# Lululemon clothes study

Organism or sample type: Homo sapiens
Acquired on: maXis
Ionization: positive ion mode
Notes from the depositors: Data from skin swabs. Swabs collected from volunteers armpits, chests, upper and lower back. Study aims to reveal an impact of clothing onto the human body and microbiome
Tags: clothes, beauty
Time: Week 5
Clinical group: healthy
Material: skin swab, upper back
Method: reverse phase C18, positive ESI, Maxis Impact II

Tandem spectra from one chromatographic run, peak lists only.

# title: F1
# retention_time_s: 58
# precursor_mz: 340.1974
# m/z,intensity
112.073,22
129.101,24
129.159,15
138.055,15
143.096,19
155.065,18
156.082,18
157.082,20
160.997,18
175.118,26
176.120,17
179.067,18
211.094,21
212.128,21
214.119,15
249.169,25
267.989,17
271.279,17
271.952,20
272.171,54
288.055,20
288.952,16
293.076,17
298.894,15
323.222,23
336.934,17
338.109,31
340.200,100

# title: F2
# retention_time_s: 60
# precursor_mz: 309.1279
# m/z,intensity
120.081,14
156.000,15
157.064,9
163.040,10
221.135,11
223.993,12
231.133,8
246.116,6
247.076,12
260.974,25
266.158,18
267.129,11
278.769,18
287.106,19
307.144,14
309.130,100

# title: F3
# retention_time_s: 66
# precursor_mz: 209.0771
# m/z,intensity
85.067,14
149.060,15
153.955,15
173.097,10
184.958,20
191.033,20
192.962,7
209.079,100

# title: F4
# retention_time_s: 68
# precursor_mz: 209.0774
# m/z,intensity
84.957,9
107.045,11
121.151,4
158.189,4
163.202,7
187.000,14
193.128,11
209.078,100

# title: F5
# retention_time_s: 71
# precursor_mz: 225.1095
# m/z,intensity
105.032,20
116.065,13
121.950,14
123.116,17
153.101,16
167.069,22
182.093,23
182.984,16
186.998,8
188.953,25
196.997,21
207.128,19
209.150,10
225.109,100

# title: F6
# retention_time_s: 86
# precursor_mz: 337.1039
# m/z,intensity
110.071,5
117.091,4
120.081,12
132.075,5
137.055,5
139.075,6
156.072,5
174.165,8
178.047,6
181.082,5
183.098,10
208.095,5
223.091,6
249.100,7
252.863,6
258.121,5
267.048,5
271.134,6
276.136,15
285.980,5
301.256,8
303.143,5
315.977,5
319.124,9
320.136,5
320.168,6
335.276,6
337.105,100

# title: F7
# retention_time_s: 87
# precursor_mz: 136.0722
# m/z,intensity
108.975,5
136.072,100

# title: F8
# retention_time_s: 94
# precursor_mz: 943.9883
# m/z,intensity
283.152,5
478.065,6
611.027,6
648.769,5
734.736,4
758.021,5
766.869,4
783.029,4
807.078,5
809.445,10
817.915,3
818.997,5
820.816,4
846.501,6
851.003,6
871.963,3
894.357,7
895.471,4
908.503,3
915.040,3
916.637,5
925.764,4
937.837,6
943.996,100

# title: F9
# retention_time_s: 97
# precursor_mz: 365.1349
# m/z,intensity
117.095,13
195.104,11
197.115,10
223.094,16
243.023,9
249.146,9
253.075,9
257.009,10
262.830,14
267.034,12
272.037,9
279.104,10
290.877,9
300.096,11
303.085,20
311.961,13
319.142,9
320.132,13
321.052,9
321.156,15
326.952,17
330.889,9
330.947,15
337.208,10
344.876,14
346.857,15
348.011,12
365.137,100

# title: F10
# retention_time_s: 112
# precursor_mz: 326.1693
# m/z,intensity
107.052,20
152.090,19
156.079,14
183.099,13
192.158,17
193.131,11
203.143,12
209.159,15
216.020,12
221.164,15
238.189,13
247.073,10
253.160,9
264.139,18
264.168,19
265.153,14
279.031,28
281.147,12
282.183,17
286.047,12
294.116,12
300.044,14
307.118,14
307.778,28
308.107,15
309.255,18
324.153,13
326.166,100

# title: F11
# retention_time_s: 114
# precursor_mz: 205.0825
# m/z,intensity
99.085,21
105.034,27
145.930,25
147.045,25
167.956,15
170.963,22
179.000,27
188.968,27
189.049,15
201.014,17
205.084,100

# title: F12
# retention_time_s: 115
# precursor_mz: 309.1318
# m/z,intensity
113.136,12
117.086,14
121.041,14
137.057,13
145.065,15
173.058,13
187.115,11
252.110,11
268.103,7
275.275,12
278.952,9
281.091,10
291.248,6
292.129,11
292.912,17
293.115,42
307.154,11
309.133,100

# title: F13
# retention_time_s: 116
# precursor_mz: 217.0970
# m/z,intensity
95.120,59
99.050,70
123.043,41
144.079,100
145.084,80
156.959,35
160.989,52
165.052,48
171.138,61
175.036,20
178.984,43
183.102,65
201.076,57
201.130,39

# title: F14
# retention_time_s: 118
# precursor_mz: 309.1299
# m/z,intensity
117.084,21
121.041,22
153.022,24
214.878,14
225.013,20
236.906,17
257.080,15
264.068,17
287.059,20
292.085,16
293.195,10
294.151,17
307.125,16
309.132,100

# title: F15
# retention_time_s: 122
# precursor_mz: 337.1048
# m/z,intensity
86.095,16
95.059,16
170.061,20
184.961,16
189.092,18
191.080,26
223.090,15
241.065,12
259.130,12
265.075,8
267.060,18
283.027,13
283.114,12
284.953,6
291.108,22
292.077,14
296.087,10
298.156,12
309.153,10
318.978,4
319.128,12
328.073,21
334.172,12
335.173,20
337.105,100

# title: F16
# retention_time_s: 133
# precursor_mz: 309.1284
# m/z,intensity
95.052,20
133.058,29
163.035,13
163.108,15
170.992,20
183.038,13
222.918,19
241.081,12
247.020,16
257.968,16
260.996,9
283.031,14
284.050,15
287.315,8
290.032,9
301.101,7
307.000,16
307.161,15
309.130,100

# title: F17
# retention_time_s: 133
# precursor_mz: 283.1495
# m/z,intensity
114.053,18
142.085,18
150.097,11
153.133,22
168.093,12
169.070,15
185.086,17
191.072,21
205.038,19
212.073,15
223.126,20
233.790,6
235.997,11
238.051,17
241.137,18
243.058,15
243.110,13
251.080,20
252.056,25
254.058,11
263.910,19
265.105,15
265.163,23
266.134,7
279.075,15
281.141,13
283.153,100

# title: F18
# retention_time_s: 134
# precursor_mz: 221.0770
# m/z,intensity
103.075,14
118.010,16
134.048,14
160.996,16
168.038,16
201.040,13
202.128,12
203.058,9
209.041,24
209.151,8
221.076,100

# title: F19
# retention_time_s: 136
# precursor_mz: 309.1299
# m/z,intensity
124.032,9
130.048,8
173.163,7
175.123,8
179.106,7
180.070,8
183.089,8
213.113,7
216.064,9
217.154,7
220.060,7
226.074,10
228.067,7
237.108,8
244.021,7
249.108,10
249.231,7
251.124,7
261.064,7
267.115,8
289.066,10
290.008,8
290.056,9
293.096,7
299.113,8
307.113,9
307.146,8
309.131,100

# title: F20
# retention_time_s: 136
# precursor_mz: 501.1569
# m/z,intensity
110.075,9
129.102,11
140.060,6
169.135,9
170.994,9
185.161,6
186.089,8
203.059,8
212.124,6
229.064,7
246.038,6
247.060,9
259.056,12
263.033,7
264.071,8
285.111,9
288.176,10
317.086,6
320.185,11
340.073,13
361.071,8
369.126,7
372.182,7
378.138,14
380.791,7
413.081,6
499.169,9
501.158,100

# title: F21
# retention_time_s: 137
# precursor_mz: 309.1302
# m/z,intensity
115.038,18
153.037,15
153.056,19
154.056,22
156.954,16
158.974,15
171.065,16
183.137,15
185.079,38
186.092,17
187.093,15
214.968,16
215.000,19
230.005,19
241.997,14
245.046,15
249.105,26
250.175,15
252.984,20
259.999,16
267.051,26
276.059,17
277.080,18
289.087,16
299.017,28
299.155,22
307.116,16
309.133,100

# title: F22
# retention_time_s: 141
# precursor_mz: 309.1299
# m/z,intensity
101.052,7
125.097,9
129.053,9
140.063,11
164.076,8
188.086,9
189.131,7
195.018,7
212.917,11
216.976,8
219.155,7
241.133,7
244.061,9
247.023,7
249.112,7
250.144,10
251.092,6
265.105,6
276.069,11
283.155,8
285.048,8
289.085,11
297.150,8
298.226,9
302.079,7
307.127,20
307.269,7
309.132,100

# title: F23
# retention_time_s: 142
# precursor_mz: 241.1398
# m/z,intensity
120.083,15
123.116,14
124.048,14
127.079,13
143.010,9
153.096,8
165.062,12
191.105,13
197.134,16
200.157,12
202.106,10
209.070,8
214.143,8
220.064,18
221.013,12
221.078,20
225.124,10
238.091,10
239.041,9
241.141,100

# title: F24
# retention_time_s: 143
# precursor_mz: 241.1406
# m/z,intensity
119.084,11
132.102,12
147.082,9
155.069,8
155.106,13
162.027,13
163.113,11
174.973,10
181.087,12
197.128,30
201.040,10
207.135,11
208.089,9
221.025,8
221.792,11
223.115,15
225.115,6
234.997,13
241.140,100

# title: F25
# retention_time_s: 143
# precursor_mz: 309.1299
# m/z,intensity
93.049,19
110.069,24
151.004,22
153.091,19
155.103,18
162.065,20
167.038,25
197.095,18
199.091,18
199.141,13
219.078,21
241.913,15
245.127,20
246.129,18
248.079,12
249.106,14
251.118,18
258.144,15
284.027,21
287.913,12
291.149,17
297.078,31
307.144,15
309.130,100

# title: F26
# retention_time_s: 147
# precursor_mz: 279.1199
# m/z,intensity
120.078,21
123.076,28
127.040,20
133.104,20
136.075,30
141.092,19
165.084,24
170.009,22
170.035,24
173.068,17
175.068,26
204.092,28
204.921,5
207.134,25
221.114,13
225.156,19
240.095,17
243.120,38
243.160,21
261.065,20
261.099,42
261.128,15
263.114,15
277.175,10
279.119,100

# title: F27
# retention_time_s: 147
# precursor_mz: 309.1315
# m/z,intensity
102.089,21
111.044,23
119.051,31
121.037,25
152.036,16
163.042,12
188.944,15
204.924,18
228.883,15
244.086,22
245.161,13
249.105,14
249.196,15
263.085,20
271.849,21
272.141,21
275.047,15
276.108,19
281.074,18
283.051,15
283.165,14
287.089,20
290.124,25
290.166,21
293.137,17
295.097,21
307.129,19
309.132,100

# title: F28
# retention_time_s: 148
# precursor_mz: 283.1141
# m/z,intensity
89.058,12
151.109,14
161.055,10
165.057,16
167.940,10
179.008,10
188.020,10
196.059,14
198.156,10
203.104,10
209.093,11
223.034,10
230.927,12
233.032,13
246.920,11
247.229,10
248.098,9
252.145,12
258.061,11
263.900,14
265.139,44
266.104,6
267.090,11
267.151,13
281.134,10
283.114,100

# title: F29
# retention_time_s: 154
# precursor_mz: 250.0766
# m/z,intensity
85.031,16
87.040,7
97.032,11
98.976,14
107.050,17
113.060,7
115.051,13
117.091,8
156.105,9
169.068,7
184.059,24
185.032,7
188.042,6
188.089,13
189.009,13
191.108,9
193.062,23
196.944,8
219.020,20
220.008,11
231.017,8
231.215,7
232.929,9
233.005,7
233.166,8
234.064,8
237.035,10
250.079,100

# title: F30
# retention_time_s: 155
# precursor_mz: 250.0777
# m/z,intensity
107.027,26
107.049,38
115.038,26
133.047,23
144.979,28
154.046,24
156.070,27
167.105,24
169.024,24
170.971,23
173.011,27
183.004,22
184.055,24
189.016,25
191.102,52
194.060,23
195.026,30
195.057,24
201.009,22
202.058,25
202.971,23
219.019,36
229.064,24
234.165,24
240.093,23
241.223,24
242.276,26
250.076,100

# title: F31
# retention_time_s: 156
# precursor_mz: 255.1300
# m/z,intensity
85.064,21
91.054,19
176.110,15
181.122,20
195.099,100
196.102,20
197.106,14
227.115,18
234.080,21
235.954,20
236.135,14
236.922,14
255.130,46

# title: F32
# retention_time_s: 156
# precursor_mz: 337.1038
# m/z,intensity
102.055,64
121.048,95
147.041,49
158.117,51
174.123,85
223.040,92
228.086,51
232.170,49
236.077,74
242.084,49
249.056,51
250.081,77
270.145,54
275.120,62
275.180,69
277.102,49
277.159,67
277.182,46
279.151,72
289.097,46
295.036,56
302.876,85
303.084,62
318.190,51
325.115,56
328.088,54
335.151,54
335.189,100

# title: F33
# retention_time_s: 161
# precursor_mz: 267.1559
# m/z,intensity
85.025,3
120.081,5
140.105,3
151.114,3
157.096,3
161.002,3
163.108,5
171.101,4
174.139,5
181.103,3
185.133,4
187.075,4
205.004,3
207.068,3
207.142,4
208.080,4
208.105,3
221.057,3
231.112,3
237.114,4
245.005,4
249.112,12
249.143,4
250.081,4
253.123,3
258.086,4
263.037,4
267.156,100

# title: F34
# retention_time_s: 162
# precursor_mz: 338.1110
# m/z,intensity
125.097,52
130.974,91
139.053,39
170.079,100
179.032,79
182.090,94
183.086,67
211.085,76
221.066,79
231.863,24
249.142,94
251.080,64
255.132,61
258.083,97
258.989,88
260.103,64
267.125,30
269.105,52
280.183,64
280.870,58
294.184,79
301.107,42
303.136,82
313.197,70
316.228,82
317.025,42
321.148,58
335.148,52

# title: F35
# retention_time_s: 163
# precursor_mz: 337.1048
# m/z,intensity
120.081,16
121.039,18
159.079,10
166.090,13
169.072,10
173.055,18
179.111,12
191.149,10
240.080,25
242.009,9
249.111,11
256.036,10
256.151,10
265.159,10
267.119,9
269.013,9
277.141,22
278.140,10
299.099,9
303.070,10
314.177,15
317.114,14
320.035,13
321.143,28
322.148,12
327.143,11
335.139,13
337.106,100

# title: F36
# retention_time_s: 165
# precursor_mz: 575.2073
# m/z,intensity
81.031,12
105.064,10
150.077,12
177.009,12
181.056,11
187.082,10
197.053,11
198.091,14
224.123,11
244.073,11
249.106,11
250.017,11
287.056,19
287.090,12
288.139,11
323.182,12
358.193,11
370.183,10
377.116,10
388.103,12
423.688,10
462.179,12
471.239,12
491.680,13
515.154,10
557.704,13
572.697,14
575.209,100

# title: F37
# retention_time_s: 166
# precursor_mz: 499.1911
# m/z,intensity
95.007,19
149.059,19
153.023,21
169.052,26
181.050,19
185.082,26
217.096,16
239.139,23
243.063,19
254.115,15
277.171,15
283.153,22
284.150,15
293.140,16
294.100,17
304.013,18
314.096,16
316.075,16
337.054,17
343.150,16
344.121,15
387.022,17
431.222,16
440.147,17
468.205,16
480.401,24
497.212,15
499.191,100

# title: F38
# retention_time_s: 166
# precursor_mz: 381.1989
# m/z,intensity
99.079,30
107.085,26
147.048,21
167.069,32
173.052,24
174.068,18
176.091,25
177.086,27
184.130,31
203.106,23
203.137,23
207.024,25
215.134,27
219.057,31
220.102,18
221.078,22
222.130,20
247.110,25
271.176,26
273.029,20
275.076,22
283.111,21
345.016,27
345.161,25
361.109,21
363.183,28
364.222,32
381.193,100

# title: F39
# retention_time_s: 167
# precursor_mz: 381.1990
# m/z,intensity
99.044,22
105.075,22
106.049,30
109.066,25
121.037,25
126.106,22
218.053,23
219.057,22
219.105,24
223.010,35
225.004,26
243.067,25
248.140,30
265.037,21
274.918,27
285.041,24
286.115,26
290.097,51
292.091,23
321.127,22
327.168,23
330.900,22
335.090,24
343.169,29
345.184,33
363.192,24
364.190,38
381.195,100

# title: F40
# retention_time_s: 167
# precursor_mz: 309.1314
# m/z,intensity
96.956,44
99.117,73
122.089,46
124.121,75
139.050,48
143.053,67
151.036,100
169.052,54
171.098,50
177.121,52
181.060,48
208.095,56
211.137,40
230.985,60
232.036,71
246.188,50
250.081,50
267.161,56
275.149,44
282.137,54
290.100,54
291.136,79
292.125,54
294.113,40
301.142,48
301.208,67
307.122,44
307.155,75

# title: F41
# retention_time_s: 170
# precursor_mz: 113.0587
# m/z,intensity
112.064,17
113.059,100
113.119,8

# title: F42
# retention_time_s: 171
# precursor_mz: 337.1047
# m/z,intensity
113.058,13
140.048,19
140.983,14
156.135,36
157.144,19
163.083,15
169.078,19
188.056,13
194.972,13
195.087,14
199.138,19
213.071,19
219.102,15
277.148,15
285.068,13
290.198,13
295.063,14
300.089,20
302.058,16
314.096,24
319.110,18
320.153,14
320.221,15
321.166,14
325.064,17
327.204,20
335.199,13
337.104,100

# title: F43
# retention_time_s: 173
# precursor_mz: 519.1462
# m/z,intensity
181.050,44
182.050,15
191.059,17
199.063,19
205.101,19
212.128,14
239.141,14
253.076,17
272.024,16
277.137,20
305.133,18
307.153,14
361.148,20
365.091,16
367.179,16
384.099,19
399.097,17
406.053,24
439.121,27
453.951,16
456.134,16
468.177,16
484.142,16
489.190,18
495.154,19
509.989,16
516.133,16
519.144,100

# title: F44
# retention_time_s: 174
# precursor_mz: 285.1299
# m/z,intensity
105.095,7
107.085,8
113.066,8
123.118,7
127.074,5
133.088,9
145.087,6
161.057,9
165.121,7
181.087,7
188.056,7
194.129,8
201.007,10
205.053,7
211.088,7
226.213,7
231.112,7
233.048,13
237.032,7
240.176,7
245.052,5
245.080,6
259.083,6
263.082,7
267.054,5
268.159,5
269.140,9
285.131,100

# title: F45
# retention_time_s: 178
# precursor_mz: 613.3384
# m/z,intensity
188.012,30
237.090,22
240.139,21
263.981,23
267.152,45
273.092,23
296.841,30
302.138,20
313.165,25
318.055,23
325.205,30
327.212,23
329.095,23
337.128,26
365.144,22
367.200,20
369.228,29
379.115,22
389.912,21
415.124,26
422.210,23
488.428,43
500.227,20
566.289,28
569.055,22
575.176,27
597.127,30
613.346,100

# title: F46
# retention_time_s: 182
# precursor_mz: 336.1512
# m/z,intensity
105.858,20
121.039,46
128.145,74
139.044,54
149.023,44
153.135,50
156.138,54
160.070,20
169.078,33
174.131,61
207.058,100
208.055,41
209.150,43
237.139,56
245.130,46
246.078,37
255.120,48
273.095,57
274.123,50
276.145,31
276.168,26
276.996,35
277.142,50
279.038,39
293.103,41
319.102,70
319.176,54
334.146,46

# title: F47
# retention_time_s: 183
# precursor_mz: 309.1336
# m/z,intensity
127.038,14
152.073,15
163.116,17
167.074,43
171.062,28
175.147,20
181.017,14
184.068,15
185.029,18
209.116,15
214.081,23
219.081,18
227.118,19
235.988,20
239.066,16
245.092,16
251.109,19
257.099,19
260.093,16
263.109,21
283.044,19
291.051,26
291.105,16
292.115,15
292.197,14
307.109,14
307.154,92
309.135,100

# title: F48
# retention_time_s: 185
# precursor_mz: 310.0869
# m/z,intensity
97.031,29
98.982,26
127.040,24
134.066,20
155.002,26
167.073,56
169.119,22
170.052,20
182.058,22
190.063,29
192.073,20
193.065,24
196.054,20
204.029,27
211.072,22
223.064,20
224.133,26
235.092,35
236.037,23
253.031,27
259.073,22
263.106,58
268.074,28
291.102,35
292.146,22
293.066,33
303.029,20
310.086,100

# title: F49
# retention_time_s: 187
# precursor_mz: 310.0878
# m/z,intensity
83.050,23
96.085,26
99.042,34
107.085,38
143.107,23
155.069,29
174.978,25
181.049,48
185.018,26
195.143,22
201.034,41
206.092,30
211.076,28
214.102,40
216.079,36
219.108,26
220.037,36
245.069,25
249.074,51
253.037,24
263.081,29
275.163,33
290.124,25
291.071,32
292.094,25
293.136,31
294.161,24
308.157,100

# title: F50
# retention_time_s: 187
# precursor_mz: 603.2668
# m/z,intensity
113.062,9
153.086,8
165.093,9
188.045,9
199.040,8
227.059,9
239.118,9
245.045,8
245.070,23
245.978,9
246.076,16
249.143,9
263.080,27
264.084,14
265.053,8
311.114,8
311.188,8
365.147,11
406.976,10
415.077,12
415.164,100
416.166,17
433.171,24
441.153,10
508.137,9
508.716,9
595.186,8
600.718,9

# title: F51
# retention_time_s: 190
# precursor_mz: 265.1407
# m/z,intensity
99.042,27
101.062,24
107.048,25
125.095,39
127.016,39
127.081,36
149.096,44
160.989,35
171.114,37
179.074,35
183.040,25
187.074,40
188.040,43
189.131,20
191.108,21
203.061,31
204.078,33
205.047,28
205.078,23
224.091,35
241.969,24
242.140,31
247.082,20
247.111,40
248.000,19
249.088,53
256.234,23
265.140,100
